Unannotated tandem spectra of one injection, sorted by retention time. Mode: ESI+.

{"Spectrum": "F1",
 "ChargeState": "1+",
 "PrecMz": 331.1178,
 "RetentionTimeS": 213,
 "msms": [[285.1121, 1000], [201.0905, 292], [271.0959, 270], [253.0852, 255], [269.1528, 214], [267.1376, 199], [285.1475, 180], [286.1166, 177], [255.1007, 171], [331.1169, 171], [227.1065, 156], [225.0905, 143], [226.0980, 142], [202.0619, 135], [243.1010, 131], [229.1218, 127], [257.1174, 113], [230.0571, 110], [241.1218, 109], [273.1115, 107], [239.1432, 106], [203.1065, 101]]}

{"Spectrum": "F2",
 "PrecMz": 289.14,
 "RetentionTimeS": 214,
 "msms": [[229.1221, 1000], [242.0890, 392], [260.0997, 232], [243.0907, 108], [230.1255, 107], [261.1021, 79], [214.0945, 74], [241.0860, 58], [203.1062, 54], [137.0597, 48], [217.0858, 45], [129.0699, 45], [165.1272, 41], [188.0829, 38], [163.0753, 36], [105.0701, 34], [189.0911, 30], [213.0900, 30], [159.0804, 26], [119.0854, 25], [171.0441, 25], [201.0904, 23]]}

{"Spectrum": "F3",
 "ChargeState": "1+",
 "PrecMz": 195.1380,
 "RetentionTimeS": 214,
 "msms": [[135.1167, 1000], [81.0703, 945], [93.0702, 627], [95.0858, 480], [133.1011, 453], [107.0857, 452], [67.0548, 438], [195.1375, 329], [177.1272, 307], [79.0547, 300], [149.1323, 296], [91.0545, 280], [159.1165, 252], [85.0288, 189], [90.9479, 175], [69.0704, 169], [131.0853, 169], [55.0548, 150], [118.9249, 143], [117.0700, 140], [81.0339, 136], [83.0496, 135]]}

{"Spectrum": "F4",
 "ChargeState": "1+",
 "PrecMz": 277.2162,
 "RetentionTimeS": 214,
 "msms": [[93.0702, 1000], [107.0857, 833], [81.0703, 766], [95.0858, 585], [79.0546, 571], [135.1167, 549], [277.2159, 528], [67.0548, 513], [121.1012, 496], [111.0806, 365], [71.0860, 348], [105.0700, 336], [119.0856, 333], [147.1167, 332], [83.0859, 330], [69.0704, 329], [55.0549, 321], [149.1323, 300], [109.1014, 299], [133.1009, 275], [99.0808, 261], [163.1117, 252]]}

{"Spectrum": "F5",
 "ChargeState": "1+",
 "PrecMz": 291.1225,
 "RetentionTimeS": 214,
 "msms": [[255.1011, 1000], [231.1011, 760], [229.1220, 522], [191.0699, 305], [219.0648, 211], [227.1066, 170], [201.1272, 146], [203.1062, 143], [230.1254, 131], [186.1034, 129], [256.1046, 102], [214.0977, 102], [199.1113, 79], [188.0825, 78], [189.0908, 76], [232.1041, 69], [64.0247, 64], [119.0855, 63], [93.0703, 59], [81.0701, 59], [212.0828, 58], [273.1115, 56]]}

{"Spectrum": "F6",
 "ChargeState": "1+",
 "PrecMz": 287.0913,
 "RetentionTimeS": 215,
 "msms": [[241.0855, 1000], [259.0961, 554], [287.0934, 236], [213.0905, 176], [242.0893, 114], [185.0958, 108], [260.0998, 68], [161.0958, 64], [175.0751, 58], [255.1015, 48], [135.0438, 48], [227.1065, 46], [227.0709, 41], [215.1069, 39], [97.0651, 36], [201.0908, 36], [229.0860, 31], [199.1112, 28], [269.1181, 28], [189.0910, 27], [241.1581, 25], [83.0496, 24]]}

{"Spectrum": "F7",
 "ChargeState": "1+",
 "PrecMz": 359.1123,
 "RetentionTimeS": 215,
 "msms": [[231.0285, 1000], [272.0677, 259], [241.0491, 246], [255.1013, 182], [258.0522, 118], [229.0859, 100], [227.1064, 96], [232.0325, 72], [273.0728, 61], [233.0439, 54], [313.2153, 53], [85.0651, 47], [175.0386, 43], [271.0957, 39], [269.1169, 38], [259.0594, 35], [203.0338, 35], [199.1116, 34], [283.0965, 32], [216.0410, 27], [225.0907, 27], [114.0915, 26]]}

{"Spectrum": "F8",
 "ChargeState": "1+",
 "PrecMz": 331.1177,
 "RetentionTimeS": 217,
 "msms": [[229.0858, 1000], [243.0650, 727], [244.0723, 605], [243.1014, 404], [215.1063, 153], [271.0956, 127], [257.1167, 99], [230.0890, 87], [285.1119, 75], [229.1188, 74], [241.1215, 52], [245.0765, 52], [239.1062, 31], [244.1029, 26], [215.0707, 24], [55.0184, 23], [245.1160, 20]]}

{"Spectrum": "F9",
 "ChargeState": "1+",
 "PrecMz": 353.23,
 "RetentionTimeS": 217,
 "msms": [[353.2293, 1000], [266.0548, 128], [177.1269, 43], [325.1790, 27], [138.1629, 25]]}

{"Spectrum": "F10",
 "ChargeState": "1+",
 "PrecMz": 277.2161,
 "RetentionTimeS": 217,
 "msms": [[93.0702, 1000], [277.2157, 648], [107.0857, 631], [81.0704, 608], [67.0548, 542], [79.0547, 478], [135.1167, 474], [95.0858, 469], [121.1013, 419], [109.1013, 322], [149.1324, 291], [69.0705, 278], [147.1165, 273], [71.0861, 262], [133.1012, 239], [119.0855, 228], [55.0549, 217], [83.0859, 215], [105.0701, 213], [91.0546, 199], [163.1116, 177], [99.0807, 177]]}

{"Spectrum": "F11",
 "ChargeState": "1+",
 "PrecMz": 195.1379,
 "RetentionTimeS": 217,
 "msms": [[81.0703, 1000], [135.1167, 718], [93.0702, 641], [67.0548, 506], [133.1011, 439], [95.0858, 413], [107.0857, 351], [91.0546, 301], [159.1166, 286], [79.0547, 278], [149.1323, 274], [195.1379, 273], [69.0704, 182], [81.0339, 179], [177.1273, 177], [131.0856, 167], [97.0651, 161], [121.1012, 159], [117.0700, 158], [83.0860, 132], [83.0496, 129], [55.0549, 122]]}

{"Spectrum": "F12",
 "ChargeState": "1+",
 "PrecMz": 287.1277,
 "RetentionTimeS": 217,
 "msms": [[269.1169, 1000], [241.1219, 967], [270.1202, 115], [242.1252, 104], [209.0959, 74], [241.0871, 56], [226.0986, 53], [287.1278, 51], [254.0935, 33], [213.1270, 30], [185.0959, 29], [259.0962, 24], [201.0905, 23]]}

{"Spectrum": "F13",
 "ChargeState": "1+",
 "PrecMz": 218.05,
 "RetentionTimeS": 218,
 "msms": [[202.0259, 1000], [218.0526, 505], [203.0293, 197], [173.0596, 83], [161.0597, 31], [115.0544, 21]]}

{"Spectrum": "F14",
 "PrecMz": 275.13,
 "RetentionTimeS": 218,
 "msms": [[229.1219, 1000], [257.0803, 341], [188.0829, 214], [230.1252, 110], [189.0905, 92], [205.0858, 49], [229.0850, 41], [201.0905, 39], [258.0835, 37], [133.1009, 31], [119.0858, 30], [147.1165, 25], [201.1270, 21]]}

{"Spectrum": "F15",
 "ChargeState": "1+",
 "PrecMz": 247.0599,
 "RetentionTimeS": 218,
 "msms": [[232.0363, 1000], [247.0597, 923], [217.0129, 611], [233.0396, 105], [218.0160, 56], [231.0285, 25]]}

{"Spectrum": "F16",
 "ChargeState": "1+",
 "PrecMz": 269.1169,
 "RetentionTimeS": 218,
 "msms": [[241.1219, 1000], [269.1165, 409], [226.0984, 164], [209.0958, 159], [242.1252, 121], [254.0929, 83], [213.1270, 71], [210.1021, 42], [201.0910, 40], [223.1111, 33], [227.1042, 33], [215.1061, 31], [195.0796, 20]]}

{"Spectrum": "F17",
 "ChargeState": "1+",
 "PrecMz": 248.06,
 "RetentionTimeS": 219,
 "msms": [[232.0362, 1000], [217.0128, 707], [248.0630, 246], [233.0396, 241], [218.0161, 134], [234.0413, 21]]}

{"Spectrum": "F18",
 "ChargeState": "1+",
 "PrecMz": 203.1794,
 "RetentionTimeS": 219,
 "msms": [[203.1793, 1000], [147.1167, 968], [133.1012, 298], [95.0859, 286], [109.1014, 274], [119.0857, 272], [105.0702, 257], [161.1325, 185], [81.0703, 175], [107.0858, 171], [121.1012, 144], [56.9654, 106], [69.0705, 94], [93.0703, 90], [91.0547, 76], [148.1196, 70], [123.1168, 69], [175.1484, 67], [84.9602, 66], [147.0802, 51], [135.1166, 47], [145.1011, 41]]}

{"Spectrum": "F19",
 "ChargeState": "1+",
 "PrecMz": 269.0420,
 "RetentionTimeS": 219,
 "msms": [[241.1220, 1000], [209.0959, 181], [245.0467, 176], [226.0988, 175], [242.1256, 110], [254.0934, 88], [171.0805, 79], [213.1272, 66], [210.1029, 48], [241.0873, 47], [213.0913, 47], [246.0494, 46], [227.1060, 42], [223.1112, 42], [243.0316, 39], [185.0960, 39], [201.0912, 36], [251.1430, 34], [227.0358, 32], [215.1064, 29], [81.0708, 28], [211.0751, 27]]}

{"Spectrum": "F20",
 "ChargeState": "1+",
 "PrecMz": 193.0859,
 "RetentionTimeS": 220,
 "msms": [[193.0857, 1000], [105.0701, 202], [178.0621, 124], [107.0857, 111], [133.1010, 102], [133.0646, 90], [150.0674, 76], [137.0960, 70], [79.0545, 64], [91.0544, 59], [81.0339, 54], [165.0910, 52], [119.0857, 51], [135.0802, 51], [147.1166, 51], [109.0285, 51], [161.0593, 47], [137.0595, 46], [81.0704, 46], [133.0758, 46], [93.0701, 45], [123.0807, 45]]}

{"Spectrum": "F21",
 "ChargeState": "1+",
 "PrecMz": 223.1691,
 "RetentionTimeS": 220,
 "msms": [[109.1013, 1000], [83.0495, 783], [107.0857, 289], [161.1322, 262], [121.1012, 230], [155.9745, 217], [95.0857, 188], [123.1168, 181], [69.0704, 178], [147.1167, 171], [97.0650, 170], [81.0703, 165], [163.1479, 157], [71.0497, 152], [119.0857, 130], [93.0701, 129], [177.9561, 128], [165.1273, 126], [67.0548, 121], [145.1010, 118], [149.0959, 113], [177.0546, 110]]}

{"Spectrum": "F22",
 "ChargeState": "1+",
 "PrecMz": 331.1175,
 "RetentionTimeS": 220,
 "msms": [[244.0726, 1000], [243.0651, 516], [229.0856, 480], [243.1014, 303], [257.1169, 197], [285.1121, 182], [271.0954, 170], [225.0910, 159], [253.0860, 127], [331.1168, 112], [245.0758, 112], [229.1206, 98], [215.1061, 96], [227.1062, 61], [239.1059, 55], [229.0486, 52], [241.1220, 50], [201.0911, 48], [226.0973, 47], [109.1015, 45], [253.1217, 28], [286.1179, 26]]}

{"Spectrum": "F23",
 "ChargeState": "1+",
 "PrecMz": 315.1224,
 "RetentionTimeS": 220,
 "msms": [[255.1012, 1000], [227.1063, 465], [256.1047, 112], [228.1098, 45], [297.1111, 25], [135.1163, 24]]}

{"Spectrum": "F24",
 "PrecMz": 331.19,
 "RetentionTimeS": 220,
 "msms": [[244.0725, 1000], [243.0651, 542], [229.0858, 393], [243.1015, 304], [225.0909, 204], [257.1172, 194], [271.0962, 186], [285.1112, 178], [253.0858, 177], [229.1204, 109], [245.0761, 105], [215.1055, 101], [227.1058, 57], [226.0972, 56], [230.0897, 53], [215.0708, 43], [286.1179, 43], [241.1226, 27], [253.1228, 27], [269.1166, 25], [197.0960, 25], [242.0928, 24]]}

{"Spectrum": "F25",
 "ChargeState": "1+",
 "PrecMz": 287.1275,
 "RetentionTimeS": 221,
 "msms": [[241.1218, 1000], [269.1167, 999], [255.1010, 293], [245.0803, 236], [270.1201, 134], [242.1252, 123], [241.0862, 117], [227.1058, 87], [209.0960, 80], [226.0976, 77], [216.0648, 69], [272.0667, 57], [259.0973, 57], [211.0753, 54], [255.0664, 54], [287.1255, 49], [213.0904, 45], [199.1112, 42], [254.0926, 41], [212.0829, 41], [171.0801, 41], [215.1057, 40]]}

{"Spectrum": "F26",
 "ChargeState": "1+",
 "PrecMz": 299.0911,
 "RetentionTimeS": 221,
 "msms": [[253.0853, 1000], [225.0905, 720], [201.0542, 552], [211.0749, 435], [257.0801, 409], [239.0698, 311], [69.0340, 267], [255.1012, 232], [197.0957, 202], [245.0440, 170], [281.0806, 113], [201.0904, 107], [254.0884, 102], [229.0854, 98], [271.0959, 96], [235.0748, 85], [226.0938, 80], [182.0726, 79], [210.0672, 78], [179.0854, 78], [212.0802, 62], [187.0751, 60]]}

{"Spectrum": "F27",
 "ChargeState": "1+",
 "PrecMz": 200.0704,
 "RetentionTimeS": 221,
 "msms": [[200.0703, 1000], [185.0468, 126], [186.0503, 25]]}

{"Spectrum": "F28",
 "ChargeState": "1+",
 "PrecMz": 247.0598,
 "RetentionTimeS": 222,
 "msms": [[232.0363, 1000], [247.0598, 931], [217.0129, 641], [233.0396, 107], [218.0164, 57], [231.0283, 26]]}

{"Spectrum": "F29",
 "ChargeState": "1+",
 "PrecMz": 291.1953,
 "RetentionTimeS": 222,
 "msms": [[273.1845, 1000], [133.1012, 917], [161.0959, 839], [119.0857, 690], [135.0805, 655], [245.1895, 635], [147.0805, 601], [93.0702, 572], [107.0857, 555], [149.0963, 552], [95.0859, 505], [131.0854, 492], [145.1010, 488], [81.0703, 481], [105.0701, 475], [91.0546, 429], [55.0549, 371], [79.0546, 366], [157.1010, 345], [67.0548, 343], [109.1015, 301], [257.0810, 298]]}

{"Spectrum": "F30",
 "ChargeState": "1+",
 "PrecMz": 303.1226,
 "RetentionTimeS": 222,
 "msms": [[285.1123, 1000], [303.1223, 574], [255.1014, 221], [257.1169, 218], [273.1121, 213], [258.0887, 140], [286.1158, 116], [201.0907, 101], [256.1073, 86], [229.1220, 66], [284.0915, 57], [267.1377, 55], [227.1066, 53], [215.0702, 53], [125.0962, 53], [269.1171, 53], [225.0911, 53], [255.1371, 46], [259.1325, 42], [97.1014, 38], [274.1151, 37], [215.1062, 34]]}

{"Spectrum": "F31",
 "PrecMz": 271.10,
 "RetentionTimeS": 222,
 "msms": [[243.1012, 1000], [201.0544, 840], [215.1064, 729], [173.0595, 610], [225.0908, 520], [253.0855, 466], [187.1115, 427], [201.0907, 311], [229.0857, 302], [211.0751, 142], [197.0958, 141], [244.1046, 104], [256.0726, 92], [172.0883, 84], [199.1112, 80], [226.0944, 72], [173.0948, 72], [216.1095, 69], [202.0576, 68], [228.0771, 65], [159.0806, 62], [200.0823, 56]]}

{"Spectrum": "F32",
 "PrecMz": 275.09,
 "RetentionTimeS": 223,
 "msms": [[257.0806, 1000], [229.0859, 151], [258.0840, 109], [119.0857, 28], [229.1199, 24], [133.1012, 24], [147.1167, 23], [131.0856, 20]]}

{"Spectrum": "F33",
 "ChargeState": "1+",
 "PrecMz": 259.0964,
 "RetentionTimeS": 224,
 "msms": [[259.0962, 1000], [231.1013, 362], [213.0909, 314], [241.0854, 76], [189.0910, 75], [185.0960, 55], [215.1067, 47], [232.1049, 41], [214.0948, 34], [125.0962, 27], [97.1013, 25], [195.0805, 24], [244.0730, 22], [203.1066, 22], [175.1104, 20], [55.0550, 19], [203.0702, 17], [225.8863, 16], [212.0790, 16], [207.8757, 16], [187.1115, 15], [240.0730, 13]]}

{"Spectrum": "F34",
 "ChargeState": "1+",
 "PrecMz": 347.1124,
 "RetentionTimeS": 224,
 "msms": [[259.0960, 1000], [241.0855, 559], [255.1011, 421], [242.0923, 223], [114.0914, 210], [257.1168, 202], [260.1016, 185], [239.1063, 120], [301.1058, 93], [229.1223, 79], [227.1064, 63], [285.1121, 46], [287.0905, 35], [201.1273, 34], [256.1053, 33], [95.0855, 29], [288.0997, 25], [243.0987, 20]]}

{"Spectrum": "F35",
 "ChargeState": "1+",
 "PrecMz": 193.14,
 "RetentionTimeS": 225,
 "msms": [[119.0492, 1000], [120.0525, 158], [193.1416, 120], [100.0760, 77], [72.0449, 39]]}

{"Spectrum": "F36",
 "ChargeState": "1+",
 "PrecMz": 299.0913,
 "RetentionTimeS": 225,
 "msms": [[271.0961, 1000], [299.0910, 604], [253.0856, 379], [225.0907, 260], [239.1064, 246], [257.0803, 204], [201.0545, 195], [211.0753, 173], [272.0992, 117], [69.0341, 100], [239.0703, 98], [256.0726, 88], [255.1012, 69], [245.0439, 68], [197.0960, 66], [229.0850, 53], [281.0804, 48], [201.0907, 41], [254.0890, 38], [210.0670, 33], [179.0853, 32], [240.1122, 32]]}

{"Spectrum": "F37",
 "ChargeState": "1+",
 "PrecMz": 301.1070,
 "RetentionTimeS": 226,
 "msms": [[283.0961, 1000], [301.1067, 894], [269.0804, 496], [255.1013, 267], [286.0832, 233], [268.0725, 193], [241.0857, 181], [284.0994, 121], [225.0909, 110], [273.1122, 103], [242.0926, 75], [197.0958, 69], [270.0840, 67], [125.0961, 39], [227.1057, 39], [213.0911, 38], [97.1013, 34], [259.0960, 34], [83.0857, 33], [227.0705, 33], [258.0875, 33], [240.0776, 31]]}

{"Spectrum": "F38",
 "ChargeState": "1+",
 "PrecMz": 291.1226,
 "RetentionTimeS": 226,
 "msms": [[255.1012, 1000], [231.1012, 692], [229.1220, 507], [191.0699, 219], [227.1065, 183], [219.0649, 153], [201.1270, 141], [203.1063, 121], [186.1038, 119], [214.0985, 103], [256.1049, 100], [199.1115, 85], [232.1047, 71], [230.1255, 61], [189.0905, 57], [197.0959, 56], [188.0828, 55], [119.0856, 49], [212.0833, 48], [273.1118, 46], [147.0802, 45], [135.0803, 42]]}

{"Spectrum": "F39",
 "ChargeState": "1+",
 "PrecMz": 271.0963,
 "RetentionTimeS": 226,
 "msms": [[225.0908, 1000], [253.0856, 556], [271.0964, 369], [243.1012, 160], [226.0946, 111], [256.0728, 87], [215.1065, 78], [201.0538, 69], [229.0864, 69], [254.0890, 60], [95.0858, 37], [187.1121, 37], [201.0906, 33], [173.0598, 32], [197.0965, 29], [211.0754, 24], [159.0802, 24]]}

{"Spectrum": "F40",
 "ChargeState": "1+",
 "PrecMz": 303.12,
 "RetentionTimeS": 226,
 "msms": [[285.1119, 1000], [171.0802, 604], [257.1171, 353], [147.0803, 260], [215.0703, 258], [284.0996, 207], [270.0853, 184], [201.1273, 166], [239.1426, 158], [173.0960, 148], [286.1154, 123], [229.1221, 122], [226.0983, 121], [185.0961, 115], [242.0927, 112], [257.1531, 107], [303.1171, 70], [215.1046, 63], [243.1007, 59], [229.0874, 56], [172.0840, 56], [269.0772, 51]]}

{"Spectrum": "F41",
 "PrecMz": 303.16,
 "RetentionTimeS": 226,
 "msms": [[285.1118, 1000], [171.0803, 596], [257.1171, 365], [147.0803, 252], [215.0702, 252], [284.0997, 208], [270.0859, 182], [201.1273, 180], [173.0959, 173], [239.1429, 165], [229.1222, 154], [226.0979, 144], [185.0959, 134], [286.1153, 132], [242.0922, 112], [257.1534, 107], [215.1047, 71], [243.1006, 62], [256.1059, 51], [269.0764, 51], [229.0867, 49], [201.0909, 48]]}

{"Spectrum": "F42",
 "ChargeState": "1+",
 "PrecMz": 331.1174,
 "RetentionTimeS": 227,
 "msms": [[285.1116, 1000], [225.0905, 769], [81.0703, 636], [313.2155, 536], [271.0958, 297], [253.0856, 293], [159.1164, 283], [271.2056, 283], [295.2051, 279], [175.1116, 270], [253.1945, 250], [85.0651, 220], [95.0857, 218], [157.1010, 195], [257.1160, 192], [243.1012, 181], [286.1152, 168], [197.1322, 143], [133.1011, 140], [289.2157, 138], [107.0858, 138], [215.1418, 137]]}

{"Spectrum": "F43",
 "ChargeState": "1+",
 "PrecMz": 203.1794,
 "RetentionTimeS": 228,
 "msms": [[203.1791, 1000], [95.0858, 644], [147.1166, 467], [107.0857, 427], [109.1013, 316], [133.1010, 231], [81.0703, 199], [161.1322, 164], [105.0700, 163], [119.0855, 161], [121.1011, 149], [93.0701, 101], [175.1478, 96], [69.0704, 66], [123.1168, 59], [67.0547, 47], [148.1199, 36], [135.1166, 34], [96.0891, 33], [91.0545, 33], [83.0859, 27], [108.0888, 23]]}

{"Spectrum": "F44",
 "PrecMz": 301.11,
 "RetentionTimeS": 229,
 "msms": [[283.0961, 1000], [301.1073, 980], [255.1015, 702], [241.1218, 574], [269.0810, 442], [241.0859, 358], [271.0958, 335], [273.1122, 279], [286.0833, 266], [232.0315, 178], [268.0723, 162], [256.0728, 160], [227.1064, 139], [242.0924, 128], [256.1060, 103], [225.0902, 102], [125.0964, 99], [284.0991, 98], [95.0858, 61], [243.1006, 58], [270.0857, 58], [113.0600, 57]]}

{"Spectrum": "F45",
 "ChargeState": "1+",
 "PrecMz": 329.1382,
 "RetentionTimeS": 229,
 "msms": [[255.1012, 1000], [269.1168, 458], [241.1219, 382], [297.1116, 194], [227.1062, 139], [254.0934, 119], [279.1012, 103], [256.1046, 101], [251.1063, 96], [243.0648, 92], [177.0546, 85], [226.0989, 80], [209.0960, 70], [203.0704, 64], [259.0962, 62], [241.0864, 59], [213.1271, 53], [73.0653, 53], [273.1120, 51], [239.1059, 48], [270.1198, 47], [69.0341, 42]]}

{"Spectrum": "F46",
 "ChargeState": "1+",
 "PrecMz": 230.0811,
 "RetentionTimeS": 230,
 "msms": [[230.0809, 1000], [215.0574, 113], [175.0392, 10], [216.0611, 9], [203.0336, 7]]}

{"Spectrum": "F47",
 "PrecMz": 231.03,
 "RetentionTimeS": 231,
 "msms": [[215.0574, 1000], [175.0388, 251], [216.0607, 160], [203.0332, 116], [231.0318, 89]]}

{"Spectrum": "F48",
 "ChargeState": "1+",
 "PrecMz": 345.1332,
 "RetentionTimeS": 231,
 "msms": [[285.1118, 1000], [257.1168, 143], [286.1154, 120], [267.1010, 88], [271.0964, 77], [114.0913, 46], [241.1223, 46], [215.0699, 42], [229.0497, 32], [229.1222, 32], [230.0565, 28], [229.0850, 26], [75.0444, 24], [243.1012, 24], [226.0988, 22], [257.0814, 22]]}

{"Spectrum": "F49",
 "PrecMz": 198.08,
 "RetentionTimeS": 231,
 "msms": [[165.0545, 1000], [166.0578, 212]]}

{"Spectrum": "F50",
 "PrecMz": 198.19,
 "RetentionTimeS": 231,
 "msms": [[165.0545, 1000], [166.0578, 321], [167.0596, 24]]}

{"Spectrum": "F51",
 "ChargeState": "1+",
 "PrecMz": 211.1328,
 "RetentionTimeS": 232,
 "msms": [[81.0339, 1000], [83.0496, 432], [95.0495, 367], [83.0859, 364], [81.0703, 302], [91.0546, 253], [79.0547, 251], [119.0856, 223], [55.0549, 218], [67.0548, 214], [105.0701, 209], [157.1011, 192], [147.1166, 183], [193.1220, 182], [133.1011, 167], [93.0702, 160], [175.1116, 153], [97.1015, 148], [95.0858, 140], [131.0854, 124], [129.0698, 114], [69.0705, 109]]}

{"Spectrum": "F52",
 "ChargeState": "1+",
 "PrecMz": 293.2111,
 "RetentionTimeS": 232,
 "msms": [[95.0495, 1000], [293.2106, 688], [163.1116, 431], [81.0703, 263], [149.0961, 239], [95.0858, 234], [55.0549, 223], [83.0860, 203], [107.0858, 196], [67.0548, 189], [93.0702, 187], [223.1325, 161], [145.1011, 157], [79.0547, 154], [121.1012, 131], [109.1013, 130], [119.0857, 129], [97.1015, 128], [105.0701, 127], [275.2003, 125], [123.0805, 114], [125.0961, 109]]}

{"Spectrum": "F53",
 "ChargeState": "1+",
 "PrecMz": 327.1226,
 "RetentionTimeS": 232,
 "msms": [[257.0805, 1000], [281.0805, 248], [253.0855, 109], [271.0962, 104], [258.0837, 86], [239.0702, 82], [225.0907, 60], [211.0752, 59], [216.0650, 37], [282.0843, 31], [285.1120, 27], [256.0722, 26], [254.0891, 21]]}

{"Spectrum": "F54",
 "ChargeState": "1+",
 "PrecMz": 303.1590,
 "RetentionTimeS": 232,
 "msms": [[229.1585, 1000], [173.0960, 913], [257.1532, 685], [171.0802, 658], [239.1427, 583], [187.1116, 370], [267.1377, 330], [271.0964, 248], [147.0801, 227], [201.0906, 212], [161.0961, 173], [213.1271, 149], [215.0708, 140], [159.0805, 125], [275.1637, 123], [199.1109, 117], [230.1618, 111], [241.1225, 111], [185.0962, 102], [121.0650, 87], [215.1067, 86], [252.1145, 78]]}

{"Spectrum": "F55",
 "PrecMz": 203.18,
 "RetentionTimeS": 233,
 "msms": [[203.1791, 1000], [147.1166, 644], [95.0858, 556], [107.0856, 326], [109.1012, 307], [133.1010, 302], [105.0701, 265], [81.0702, 231], [119.0856, 227], [161.1324, 175], [121.1013, 169], [93.0702, 113], [84.9600, 98], [175.1476, 92], [69.0703, 89], [123.1169, 76], [161.0956, 51], [55.0548, 51], [147.0802, 50], [145.1009, 48], [160.1216, 46], [67.0546, 45]]}

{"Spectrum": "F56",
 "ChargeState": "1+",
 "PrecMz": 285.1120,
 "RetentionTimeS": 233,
 "msms": [[285.1117, 1000], [257.1168, 791], [242.0933, 259], [226.0981, 220], [229.1219, 182], [270.0883, 130], [201.0907, 122], [225.0908, 108], [243.1003, 101], [239.1065, 98], [258.1205, 81], [215.1062, 77], [253.0851, 74], [64.0357, 74], [214.0986, 48], [241.1222, 45], [202.0987, 39], [229.0851, 35], [173.0959, 35], [227.1039, 35], [171.0803, 34], [197.0957, 33]]}

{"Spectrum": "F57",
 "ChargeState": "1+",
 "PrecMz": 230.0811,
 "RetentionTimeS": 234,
 "msms": [[230.0809, 1000], [215.0573, 102], [175.0387, 79], [109.1012, 15], [67.0548, 11], [216.0606, 10], [95.0858, 8], [173.0957, 7], [203.0338, 7], [83.0859, 6], [81.0702, 6]]}

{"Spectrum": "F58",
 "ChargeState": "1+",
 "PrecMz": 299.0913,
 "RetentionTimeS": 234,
 "msms": [[253.0855, 1000], [239.1064, 817], [225.0907, 779], [201.0545, 579], [211.0750, 435], [257.0807, 409], [239.0696, 326], [69.0340, 283], [255.1011, 245], [197.0958, 200], [245.0440, 177], [271.0963, 139], [281.0801, 132], [229.0856, 126], [201.0904, 122], [254.0890, 120], [179.0853, 105], [235.0745, 99], [210.0673, 91], [182.0724, 90], [240.1106, 89], [238.0620, 81]]}

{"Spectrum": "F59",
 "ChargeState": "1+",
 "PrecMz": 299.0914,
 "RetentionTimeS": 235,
 "msms": [[253.0857, 1000], [225.0908, 822], [201.0545, 712], [211.0751, 502], [257.0803, 414], [254.0891, 334], [255.1015, 314], [239.0697, 313], [69.0341, 312], [239.1064, 305], [226.0948, 275], [197.0961, 238], [245.0443, 195], [202.0579, 166], [212.0792, 146], [201.0906, 133], [258.0842, 129], [229.0855, 110], [235.0750, 110], [240.0738, 109], [179.0854, 104], [182.0726, 101]]}

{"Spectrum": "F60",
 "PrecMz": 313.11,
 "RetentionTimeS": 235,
 "msms": [[215.0701, 1000], [267.1012, 827], [239.1063, 539], [225.0907, 479], [271.0958, 371], [253.0855, 260], [269.1166, 203], [69.0340, 165], [252.0777, 159], [224.0827, 157], [259.0599, 123], [211.1113, 116], [254.0928, 115], [243.1014, 111], [215.1060, 108], [285.1122, 101], [226.0967, 99], [268.1048, 95], [216.0735, 94], [295.0955, 89], [196.0879, 86], [280.0724, 77]]}

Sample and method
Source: Euphorbiaceae
Acquired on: Q-Exactive Plus
Preparation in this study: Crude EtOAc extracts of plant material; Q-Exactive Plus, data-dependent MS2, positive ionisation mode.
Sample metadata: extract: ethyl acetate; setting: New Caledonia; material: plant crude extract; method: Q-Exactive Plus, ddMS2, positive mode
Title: New Caledonian Euphorbiaceae part1
MassIVE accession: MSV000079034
